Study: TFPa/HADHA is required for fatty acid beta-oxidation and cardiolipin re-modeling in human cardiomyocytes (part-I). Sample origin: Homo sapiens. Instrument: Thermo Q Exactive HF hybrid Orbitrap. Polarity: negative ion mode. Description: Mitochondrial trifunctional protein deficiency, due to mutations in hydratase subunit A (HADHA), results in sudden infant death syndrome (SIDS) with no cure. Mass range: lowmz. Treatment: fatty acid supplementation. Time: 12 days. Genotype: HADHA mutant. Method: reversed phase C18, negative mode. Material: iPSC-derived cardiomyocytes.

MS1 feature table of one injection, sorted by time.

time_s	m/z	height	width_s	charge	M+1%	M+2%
296	304.250	1.8e5	4	-	-	-
296	776.602	1.4e5	3	-	-	-
296	212.925	1.4e5	4	-	-	-
297	212.132	8.5e5	5	1	12	-
297	898.580	1.4e5	2	-	-	-
297	580.495	4.6e5	4	1	46	-
297	775.598	3.0e5	4	-	-	-
297	253.217	2.2e5	9	-	-	-
297	597.485	2.1e5	3	-	-	-
297	788.950	1.6e5	2	-	-	-
297	465.326	1.3e5	4	-	-	-
298	873.588	3.1e5	3	1	75	-
298	212.052	1.3e5	5	-	-	-
298	205.159	3.4e5	32	-	-	-
298	393.374	2.5e5	3	1	22	-
298	135.035	2.1e5	15	-	-	-
298	211.226	1.5e5	3	-	-	-
299	279.233	2.2e5	11	-	-	-
299	197.393	1.5e5	7	-	-	-
299	187.384	5.9e5	4	-	-	-
299	197.136	5.7e5	8	-	-	-
299	892.609	4.6e5	6	1	67	15
299	849.459	4.6e5	5	1	53	-
299	890.586	4.5e5	14	-	-	-
299	187.389	3.3e5	4	-	-	-
299	197.142	3.0e5	8	-	-	-
299	187.635	2.8e5	4	-	-	-
299	197.387	2.6e5	7	-	-	-
299	286.112	1.9e5	3	-	-	-
299	508.376	1.8e5	4	-	-	-
299	901.583	1.8e5	5	-	-	-
299	914.586	1.8e5	3	-	-	-
299	788.149	1.5e5	5	-	-	-
299	772.530	1.5e5	3	-	-	-
299	187.640	1.4e5	4	-	-	-
299	749.168	1.7e5	4	-	-	-
299	734.514	1.3e5	2	-	-	-
300	118.003	1.9e5	2	-	-	-
300	210.648	1.4e5	4	-	-	-
301	239.059	9.3e5	4	-	-	-
301	165.040	6.8e5	4	-	-	-
302	223.028	3.0e5	3	-	-	-
302	212.129	7.6e5	5	-	-	-
302	191.131	4.3e5	3	-	-	-
302	325.184	3.9e5	4	-	-	-
302	191.137	2.2e5	3	-	-	-
302	759.519	2.0e5	3	-	-	-
302	577.415	1.8e5	14	-	-	-
302	891.589	1.8e5	7	-	-	-
302	191.382	1.7e5	3	-	-	-
302	393.295	1.6e5	3	-	-	-
303	889.582	9.1e5	14	-	-	-
303	212.059	4.3e5	42	-	-	-
303	311.169	2.4e5	3	-	-	-
303	521.385	2.3e5	5	-	-	-
303	864.451	1.9e5	3	-	-	-
303	846.528	1.7e5	3	1	36	-
303	211.229	1.6e5	5	-	-	-
303	619.462	1.5e5	6	-	-	-
303	389.291	1.5e5	13	-	-	-
303	288.031	1.4e5	5	-	-	-
303	214.080	5.9e5	25	-	-	-
303	298.130	2.5e5	18	-	-	-
303	304.249	2.0e5	7	-	-	-
303	493.361	1.9e5	3	-	-	-
303	212.925	1.8e5	4	-	-	-
303	369.241	1.3e5	3	-	-	-
304	122.035	1.7e5	4	-	-	-
304	403.307	1.5e5	13	-	-	-
305	212.097	1.3e5	11	-	-	-
305	212.086	8.9e5	23	-	-	-
305	212.017	8.1e5	8	-	-	-
305	748.521	6.7e5	5	-	-	-
305	716.516	3.5e5	5	-	-	-
305	114.935	2.9e5	7	-	-	-
306	134.894	1.1e6	3	-	-	-
306	804.577	8.2e5	5	1	48	11
306	159.975	4.5e5	5	-	-	-
306	696.498	3.2e5	3	1	51	-
306	827.561	3.0e5	6	-	-	-
306	837.549	2.3e5	8	-	-	-
306	215.896	1.5e5	11	-	-	-
306	158.938	1.4e5	9	-	-	-
306	864.576	7.3e5	4	1	52	-
306	744.525	1.7e5	6	-	-	-
306	208.353	1.5e5	11	-	-	-
306	787.534	1.5e5	5	-	-	-
306	116.933	1.4e5	6	-	-	-
307	139.006	4.8e5	5	-	-	-
307	184.043	2.6e5	19	1	18	-
307	212.052	1.9e5	4	-	-	-
307	489.395	5.9e5	5	1	34	-
307	115.919	5.5e5	5	-	-	-
307	114.935	2.8e5	6	-	-	-
307	101.932	2.5e5	9	-	-	-
307	287.994	2.5e5	20	-	-	-
307	164.046	1.9e5	12	-	-	-
307	122.035	1.6e5	6	-	-	-
307	798.565	1.5e5	3	-	-	-
308	367.244	5.1e5	6	1	27	39
308	873.588	5.0e5	3	1	59	-
308	394.263	4.8e5	3	1	12	-
308	136.891	4.5e5	7	-	-	-
308	822.567	4.1e5	4	1	67	-
308	796.551	3.0e5	3	1	42	-
308	774.569	2.2e5	5	-	-	-
308	135.894	2.0e5	3	-	-	-
308	156.980	1.9e5	4	-	-	-
308	185.131	1.5e5	3	-	-	-
308	836.583	7.9e5	4	1	52	-
308	801.566	6.3e5	3	-	-	-
308	227.201	2.9e5	31	-	-	-
308	142.019	2.5e5	29	-	-	-
308	212.056	2.3e5	27	-	-	-
308	383.175	1.8e5	29	-	-	-
308	822.528	1.4e5	2	-	-	-
309	127.000	5.8e5	12	-	-	-
309	212.021	5.9e5	4	-	-	-
309	211.227	2.1e5	3	-	-	-
309	212.927	2.1e5	5	-	-	-
309	116.024	1.9e5	7	-	-	-
309	294.179	1.4e5	7	-	-	-
309	146.024	1.3e5	5	-	-	-
310	854.593	1.2e6	4	1	62	19
310	100.932	1.2e6	5	-	-	-
310	582.511	4.4e5	3	1	42	-
310	568.495	2.3e5	3	1	48	-
310	269.249	2.0e5	13	-	-	-
310	615.496	1.8e5	2	1	26	-
310	121.040	1.6e5	12	-	-	-
310	157.051	1.5e5	9	-	-	-
310	142.040	1.5e5	4	-	-	-
310	145.051	1.4e5	8	-	-	-
310	776.583	1.4e5	5	1	66	-
310	449.313	8.1e5	7	1	32	-
310	378.276	4.4e5	14	-	-	-
310	118.040	3.8e5	17	-	-	-
310	419.320	3.5e5	18	1	26	-
310	481.331	2.0e5	2	-	-	-
310	612.521	1.8e5	3	-	-	-
310	134.035	1.8e5	11	-	-	-
310	302.089	1.8e5	6	-	-	-
310	434.338	1.6e5	8	-	-	-
310	107.024	1.6e5	5	-	-	-
310	202.987	1.5e5	8	-	-	-
310	159.066	1.4e5	4	-	-	-
311	812.583	1.0e6	3	1	55	-
311	786.567	5.1e5	3	1	50	-
311	106.040	3.7e5	18	-	-	-
311	598.506	1.4e5	3	-	-	-
311	178.061	1.4e5	11	-	-	-
311	212.100	1.4e5	2	-	-	-
311	109.039	3.4e5	18	-	-	-
311	132.056	2.6e5	12	-	-	-
311	144.056	2.2e5	14	-	-	-
311	212.093	2.1e5	4	-	-	-
311	208.352	1.5e5	4	-	-	-
312	344.135	5.1e5	7	-	-	-
312	672.499	3.3e5	5	1	30	-
312	120.055	3.2e5	18	-	-	-
312	588.477	1.7e5	3	-	-	-
312	918.623	2.0e5	3	-	-	-
312	230.049	1.7e5	6	-	-	-
312	304.243	1.3e5	9	-	-	-
312	473.282	1.3e5	8	-	-	-
313	141.000	5.2e5	35	-	-	-
313	130.040	2.1e5	3	-	-	-
313	822.441	6.9e5	4	1	48	17
313	303.233	2.0e5	9	-	-	-
313	339.200	1.4e5	6	-	-	-
314	838.598	2.5e5	5	1	69	-
314	101.734	1.7e5	3	-	-	-
314	212.129	8.2e5	5	-	-	-
315	722.156	7.1e5	4	1	33	-
315	785.510	5.2e5	4	1	46	-
315	804.516	3.7e5	5	1	48	-
315	715.577	3.4e5	5	-	-	-
315	181.130	2.4e5	4	-	-	-
315	180.879	9.9e5	4	-	-	-
315	722.869	6.8e5	5	-	-	-
315	180.884	5.2e5	4	-	-	-
315	241.217	3.2e5	17	-	-	-
315	718.483	2.9e5	5	1	42	-
315	1054.789	2.7e5	4	-	-	-
315	727.875	2.5e5	3	-	-	-
315	746.841	2.3e5	3	-	-	-
315	211.229	1.8e5	3	-	-	-
316	722.855	4.2e5	5	-	-	-
316	304.249	2.7e5	11	-	-	-
316	907.565	2.1e5	5	-	-	-
316	116.927	2.4e5	8	-	-	-
316	212.093	1.9e5	2	-	-	-
317	854.590	8.5e5	4	1	60	-
317	802.599	4.3e5	4	1	58	-
317	828.577	3.9e5	5	1	49	-
317	888.624	3.2e5	2	-	-	-
317	786.529	2.3e5	6	-	-	-
317	837.548	1.8e5	5	-	-	-
317	763.549	1.8e5	3	-	-	-
317	760.516	1.7e5	2	-	-	-
317	736.529	1.5e5	5	-	-	-
318	791.545	1.1e6	4	-	-	-
318	866.593	4.8e5	7	1	63	-
318	848.454	3.4e5	2	-	-	-
318	811.527	2.8e5	3	-	-	-
318	768.546	4.2e5	4	-	-	-
318	304.244	3.1e5	3	-	-	-
318	830.532	2.2e5	3	-	-	-
318	210.144	2.2e5	5	-	-	-
319	212.021	5.0e5	5	-	-	-
319	106.040	2.4e5	2	-	-	-
319	187.138	8.3e5	5	2	14	-
319	187.383	7.4e5	5	-	-	-
319	187.388	3.8e5	5	-	-	-
319	198.395	2.3e5	4	-	-	-
320	198.144	4.7e5	4	-	-	-
320	718.540	3.6e5	4	1	23	-
320	748.919	3.6e5	4	-	-	-
320	672.498	3.0e5	7	-	-	-
320	198.150	2.7e5	5	-	-	-
320	749.165	2.1e5	5	-	-	-
320	933.580	2.0e5	3	-	-	-
320	212.016	7.3e5	9	-	-	-
320	212.055	2.5e5	5	-	-	-
321	894.624	8.0e5	4	1	69	26
321	519.406	6.3e5	3	1	31	-
321	826.598	3.8e5	3	1	43	-
321	533.422	2.1e5	2	-	-	-
321	815.630	2.1e5	4	-	-	-
321	795.551	1.4e5	3	-	-	-
321	212.093	2.3e5	5	-	-	-
321	828.613	1.8e5	3	-	-	-
322	208.353	1.4e5	4	-	-	-
323	816.556	6.5e5	7	-	-	-
323	1175.776	2.9e5	3	1	63	-
323	748.139	1.7e5	2	-	-	-
323	673.502	1.6e5	3	-	-	-
323	211.227	1.5e5	6	-	-	-
323	687.545	6.2e5	3	1	44	-
323	174.628	2.7e5	3	-	-	-
324	744.555	9.9e5	3	1	61	8
324	728.524	6.0e5	2	-	-	-
324	760.530	5.0e5	3	1	47	-
324	184.043	3.0e5	3	-	-	-
324	752.552	7.5e5	4	-	-	-
324	764.525	3.2e5	4	1	34	-
324	191.886	2.8e5	3	-	-	-
324	304.241	1.9e5	4	-	-	-
325	204.899	7.9e5	4	-	-	-
325	191.635	6.1e5	3	-	-	-
325	710.513	5.9e5	3	1	41	-
325	819.687	4.9e5	5	-	-	-
325	204.905	4.2e5	4	-	-	-
325	817.559	3.7e5	5	-	-	-
325	191.640	3.7e5	3	-	-	-
325	818.144	2.7e5	3	-	-	-
325	230.049	2.5e5	4	-	-	-
325	191.891	1.6e5	3	-	-	-
325	204.654	8.8e5	4	-	-	-
325	819.017	5.2e5	4	-	-	-
325	819.506	4.9e5	4	-	-	-
325	800.561	4.6e5	2	-	-	-
325	801.565	4.0e5	2	-	-	-
325	181.133	2.6e5	2	-	-	-
325	766.928	2.5e5	2	-	-	-
325	205.150	2.0e5	4	-	-	-
327	647.489	1.5e5	4	-	-	-
327	282.252	2.3e5	24	-	-	-
327	770.570	1.9e5	2	-	-	-
328	762.545	3.7e5	4	1	24	-
328	198.139	2.1e5	3	-	-	-
328	592.365	1.9e5	3	-	-	-
328	212.927	2.0e5	4	-	-	-
328	211.227	2.0e5	3	-	-	-
329	621.521	8.1e5	4	1	42	-
329	211.403	1.8e5	3	-	-	-
329	926.612	1.4e5	5	-	-	-
329	894.624	1.0e6	4	1	65	17
329	149.131	6.6e5	4	-	-	-
329	696.488	4.1e5	4	-	-	-
329	149.135	3.6e5	4	-	-	-
329	211.152	3.3e5	4	-	-	-
329	149.382	2.7e5	3	-	-	-
329	596.796	2.3e5	3	-	-	-
329	628.516	2.3e5	3	-	-	-
329	145.628	2.1e5	4	-	-	-
329	211.158	1.8e5	4	-	-	-
329	610.505	1.8e5	2	-	-	-
329	149.386	1.7e5	4	-	-	-
329	880.608	1.7e5	4	1	35	-
329	771.572	1.3e5	6	-	-	-
330	791.629	3.6e5	4	1	58	-
330	253.217	1.9e5	6	-	-	-
330	239.095	1.5e5	6	-	-	-
330	577.415	3.0e5	17	-	-	-
330	279.233	2.4e5	6	-	-	-
330	596.267	1.8e5	4	-	-	-
330	122.035	1.6e5	4	-	-	-
331	303.233	2.0e5	4	-	-	-
331	144.019	1.3e5	5	-	-	-
332	852.613	9.1e5	4	1	52	-
332	580.532	4.0e5	4	1	38	-
332	901.619	3.4e5	5	1	66	-
332	824.582	2.3e5	2	1	52	-
332	699.578	1.9e5	4	-	-	-
332	393.295	1.7e5	6	-	-	-
332	116.024	1.3e5	9	-	-	-
332	826.598	4.1e5	4	1	41	-
332	786.611	4.0e5	3	1	63	16
332	738.536	3.8e5	4	-	-	-
332	179.131	2.6e5	4	-	-	-
332	114.935	2.5e5	3	-	-	-
332	838.599	2.0e5	3	1	54	-
332	179.136	1.5e5	3	-	-	-
332	798.528	1.4e5	3	-	-	-
332	214.080	5.5e5	4	-	-	-
332	212.059	3.4e5	5	-	-	-
332	130.040	2.7e5	17	-	-	-
332	223.028	2.5e5	3	-	-	-
332	171.102	1.4e5	3	-	-	-
333	239.059	8.9e5	3	-	-	-
333	313.078	8.2e5	3	1	21	16
333	777.564	1.7e5	3	1	71	-
333	119.024	2.2e5	12	-	-	-
333	171.138	1.9e5	3	-	-	-
333	857.611	1.7e5	4	-	-	-
333	116.927	1.6e5	3	-	-	-
334	673.506	2.2e5	6	-	-	-
334	393.284	1.9e5	7	-	-	-
334	115.919	3.7e5	5	-	-	-
334	872.631	2.2e5	7	-	-	-
334	712.530	1.5e5	2	-	-	-
334	211.229	1.4e5	6	-	-	-
335	598.498	7.6e5	3	-	-	-
335	562.520	4.5e5	3	1	35	-
335	159.975	3.6e5	12	-	-	-
335	269.088	3.4e5	50	-	-	-
335	623.490	3.0e5	3	-	-	-
335	116.927	2.9e5	10	-	-	-
335	951.589	1.7e5	2	-	-	-
335	763.546	1.7e5	2	-	-	-
335	191.640	7.8e5	4	-	-	-
335	191.886	7.7e5	4	-	-	-
335	866.466	4.6e5	5	1	52	-
335	191.891	3.6e5	4	-	-	-
335	507.374	3.3e5	25	-	-	-
335	697.563	3.1e5	4	-	-	-
335	359.154	2.5e5	23	-	-	-
335	793.128	1.7e5	4	-	-	-
335	341.128	1.7e5	3	-	-	-
335	741.266	1.4e5	3	-	-	-
336	163.112	3.5e5	23	-	-	-
336	121.028	1.6e5	2	-	-	-
336	848.543	4.3e5	6	1	58	-
336	139.006	4.1e5	4	-	-	-
336	367.244	3.3e5	10	-	-	-
336	311.169	2.6e5	5	-	-	-
336	762.509	1.9e5	2	-	-	-
336	772.550	1.6e5	3	-	-	-
336	842.465	1.6e5	3	-	-	-
337	101.932	2.4e5	7	-	-	-
337	829.537	2.2e5	4	-	-	-
337	331.267	1.5e5	4	-	-	-
337	339.200	1.4e5	5	-	-	-
337	185.635	2.8e5	4	-	-	-
337	303.233	2.3e5	2	-	-	-
337	763.571	2.1e5	2	-	-	-
337	185.640	1.6e5	4	-	-	-
337	780.557	1.6e5	4	-	-	-
337	136.891	1.5e5	4	-	-	-
337	810.530	1.5e5	2	-	-	-
337	878.628	1.5e5	7	-	-	-
337	473.282	1.4e5	4	-	-	-
338	212.016	6.9e5	7	-	-	-
338	699.522	4.8e5	2	1	48	-
338	762.568	2.6e5	4	-	-	-
338	619.462	2.1e5	8	-	-	-
338	854.628	4.0e5	8	1	67	-
338	685.506	1.6e5	4	-	-	-
339	106.040	3.5e5	16	-	-	-
339	141.000	5.4e5	36	-	-	-
339	212.135	2.9e5	4	-	-	-
339	215.897	1.6e5	20	-	-	-
339	159.066	1.3e5	3	-	-	-
340	806.592	2.5e5	4	1	54	-
340	212.927	2.0e5	4	-	-	-
340	211.227	1.8e5	6	-	-	-
340	157.051	1.4e5	13	-	-	-
340	698.514	1.3e5	3	-	-	-
340	788.583	8.3e5	4	1	53	-
341	155.070	1.4e5	6	-	-	-
341	394.263	3.4e5	11	-	-	-
341	813.544	2.8e5	3	-	-	-
341	595.542	2.4e5	5	-	-	-
341	750.934	2.1e5	5	-	-	-
341	187.636	8.4e5	5	2	12	-
341	850.471	5.3e5	4	1	53	23
341	187.642	4.4e5	5	2	13	-
341	601.517	4.2e5	4	1	38	-
341	187.887	4.1e5	4	-	-	-
